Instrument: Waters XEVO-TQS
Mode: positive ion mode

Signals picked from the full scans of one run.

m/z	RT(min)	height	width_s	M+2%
221.027	3.25	2.6e6	39	-
223.717	3.25	2.3e6	39	-
218.978	3.25	2.3e6	20	-
195.413	3.25	2.2e6	51	-
223.781	3.25	2.2e6	18	-
149.563	3.25	2.1e6	35	-
194.581	3.25	1.8e6	16	-
171.336	3.28	6.1e6	18	-
101.982	3.28	3.3e6	73	-
134.258	3.28	2.7e6	53	-
178.636	3.28	2.6e6	22	-
239.213	3.28	2.5e6	55	-
128.238	3.31	4.1e6	22	-
101.021	3.31	3.2e6	98	-
102.238	3.31	2.7e6	29	-
223.076	3.31	2.2e6	14	-
134.002	3.31	2.1e6	12	-
171.592	3.31	2.0e6	16	-
127.854	3.35	4.1e6	27	-
128.046	3.35	3.9e6	37	-
127.790	3.35	3.4e6	20	-
127.726	3.35	3.4e6	16	-
181.582	3.35	3.1e6	55	-
194.453	3.35	2.7e6	29	-
130.031	3.35	2.6e6	39	-
235.179	3.35	2.5e6	27	-
453.196	3.35	2.3e6	16	-
198.679	3.35	2.0e6	18	-
149.627	3.38	3.1e6	163	-
198.871	3.38	2.8e6	12	-
117.736	3.38	2.3e6	67	-
280.834	3.38	2.1e6	18	-
281.282	3.38	1.8e6	16	-
179.084	3.42	2.8e6	126	-
217.185	3.42	2.4e6	22	-
73.547	3.42	2.4e6	18	-
158.208	3.42	2.3e6	31	-
281.026	3.42	2.0e6	22	-
199.512	3.42	1.7e6	20	-
235.755	3.45	3.7e6	16	-
